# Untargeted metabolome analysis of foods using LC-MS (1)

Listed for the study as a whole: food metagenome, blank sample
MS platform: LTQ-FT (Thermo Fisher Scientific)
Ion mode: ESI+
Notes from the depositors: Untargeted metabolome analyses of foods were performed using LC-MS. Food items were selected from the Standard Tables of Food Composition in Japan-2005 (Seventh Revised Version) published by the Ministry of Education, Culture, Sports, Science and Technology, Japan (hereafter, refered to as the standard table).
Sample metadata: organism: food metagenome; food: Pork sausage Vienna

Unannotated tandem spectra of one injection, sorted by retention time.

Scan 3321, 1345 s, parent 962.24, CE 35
HIGH, above 33% of base peak: 763.2657

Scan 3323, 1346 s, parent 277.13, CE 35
HIGH, above 33% of base peak: 259.1335, 231.0839
MID, 8-33%: 109.9811
LOW, below 8%: 241.1981, 235.2544, 215.1159, 192.0802, 156.0287

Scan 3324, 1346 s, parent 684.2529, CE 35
HIGH, above 33% of base peak: 605.1381, 355.1057, 275.9954

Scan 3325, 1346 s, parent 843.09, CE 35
HIGH, above 33% of base peak: 596.8190
MID, 8-33%: 535.1097, 286.2465

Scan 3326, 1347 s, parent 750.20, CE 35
HIGH, above 33% of base peak: 714.5831, 597.9288
MID, 8-33%: 732.2419, 700.7116, 689.8182, 612.1355, 469.4990
LOW, below 8%: 731.6033

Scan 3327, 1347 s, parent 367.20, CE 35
HIGH, above 33% of base peak: 252.1277, 213.0850
MID, 8-33%: 350.0880, 349.0446, 154.9414
LOW, below 8%: 358.1122

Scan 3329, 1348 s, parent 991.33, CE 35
HIGH, above 33% of base peak: 953.8530, 773.3900, 683.0316, 481.2837, 435.9171
MID, 8-33%: 884.6000

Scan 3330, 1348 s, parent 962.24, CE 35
HIGH, above 33% of base peak: 864.4160
MID, 8-33%: 638.1272, 486.4409

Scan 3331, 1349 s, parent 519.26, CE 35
HIGH, above 33% of base peak: 310.1924
MID, 8-33%: 508.0535, 503.5257, 502.7623, 500.1507, 407.1362, 374.6638, 281.0719
LOW, below 8%: 465.5106, 421.0627

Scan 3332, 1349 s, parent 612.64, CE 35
HIGH, above 33% of base peak: 582.0692, 575.7943, 487.9693, 466.1895, 450.4797
MID, 8-33%: 574.0359, 533.3113, 530.8897, 432.2867, 428.2018

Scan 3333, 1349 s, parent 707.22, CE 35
HIGH, above 33% of base peak: 365.1562
MID, 8-33%: 347.4105
LOW, below 8%: 644.5671, 606.8636, 572.3998, 565.9557, 561.1968, 544.0660, 509.0590

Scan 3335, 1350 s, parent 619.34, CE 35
HIGH, above 33% of base peak: 310.2305
MID, 8-33%: 601.3742, 498.2318, 484.2686, 465.3968, 464.4836
LOW, below 8%: 560.7532, 547.4413, 365.0880, 213.0356

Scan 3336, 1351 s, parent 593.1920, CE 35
HIGH, above 33% of base peak: 577.4120, 507.7975, 495.0750, 421.9097
MID, 8-33%: 575.7465, 550.3683, 408.7775, 365.2383, 273.0023, 267.1898

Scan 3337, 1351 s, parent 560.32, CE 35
HIGH, above 33% of base peak: 546.3752, 542.2300, 469.7360, 462.3557, 441.2197, 439.9392, 417.1926, 350.0574, 347.9731
MID, 8-33%: 290.2535

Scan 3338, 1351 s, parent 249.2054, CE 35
HIGH, above 33% of base peak: 172.8443
MID, 8-33%: 231.2396, 203.0672, 158.9486, 117.0922, 114.8648
LOW, below 8%: 204.1850, 190.8645

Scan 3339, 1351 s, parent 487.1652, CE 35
HIGH, above 33% of base peak: 421.9629, 325.1185
MID, 8-33%: 367.2959, 361.1997, 341.2587, 324.1828, 299.1911, 270.9049, 269.2686, 246.9505

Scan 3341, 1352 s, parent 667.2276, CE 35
HIGH, above 33% of base peak: 570.1743, 513.3151
MID, 8-33%: 578.0248, 553.5087, 509.1812

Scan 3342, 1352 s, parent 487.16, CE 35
HIGH, above 33% of base peak: 464.2428, 443.3643, 350.2896, 324.8920
MID, 8-33%: 477.9150, 467.3251, 451.0633, 432.8503, 383.9450, 289.2385

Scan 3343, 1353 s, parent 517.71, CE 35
HIGH, above 33% of base peak: 499.5889, 468.9446, 428.0801, 422.4791, 420.4587, 386.7797, 365.2956
MID, 8-33%: 504.1810, 500.4003, 343.2972

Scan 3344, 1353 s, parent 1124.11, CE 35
HIGH, above 33% of base peak: 1076.9688, 992.2007
MID, 8-33%: 797.3331
LOW, below 8%: 566.1208

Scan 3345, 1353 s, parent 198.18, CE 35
HIGH, above 33% of base peak: 180.0081, 151.9484, 113.9945, 110.8603, 96.9122
MID, 8-33%: 180.9850, 121.0111, 107.0395, 92.9147, 69.0881

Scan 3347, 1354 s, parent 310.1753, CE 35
HIGH, above 33% of base peak: 214.1010, 213.1150, 196.0677, 194.9753
MID, 8-33%: 125.9057, 115.9676
LOW, below 8%: 126.8873

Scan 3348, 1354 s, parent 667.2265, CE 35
HIGH, above 33% of base peak: 642.0356, 513.2805

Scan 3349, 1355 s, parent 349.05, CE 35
HIGH, above 33% of base peak: 136.9930
MID, 8-33%: 331.1728, 232.9682, 223.8856, 109.9982
LOW, below 8%: 321.0441, 286.1576, 220.1476, 194.0105, 119.0761

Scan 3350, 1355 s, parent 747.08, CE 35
HIGH, above 33% of base peak: 656.0826, 439.4983

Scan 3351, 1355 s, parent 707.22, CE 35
HIGH, above 33% of base peak: 365.0726
MID, 8-33%: 689.2003, 675.4252, 453.3511
LOW, below 8%: 688.2431, 634.9323, 610.9290, 588.4200, 494.5869

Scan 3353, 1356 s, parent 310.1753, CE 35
HIGH, above 33% of base peak: 214.1599, 213.0925, 196.0343, 194.9630
MID, 8-33%: 125.8281
LOW, below 8%: 126.8851, 116.0970

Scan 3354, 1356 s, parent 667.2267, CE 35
HIGH, above 33% of base peak: 646.7341, 569.4150, 498.6653, 487.0098, 466.8564, 304.3796
MID, 8-33%: 505.8394

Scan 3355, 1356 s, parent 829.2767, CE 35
HIGH, above 33% of base peak: 729.9785, 697.9421
MID, 8-33%: 811.9039, 393.0974, 300.1913
LOW, below 8%: 656.8735

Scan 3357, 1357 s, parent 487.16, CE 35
HIGH, above 33% of base peak: 469.1197, 325.1871
MID, 8-33%: 460.4098, 441.9855, 428.3985, 399.3795, 397.0226, 389.2978, 315.7926, 292.3176
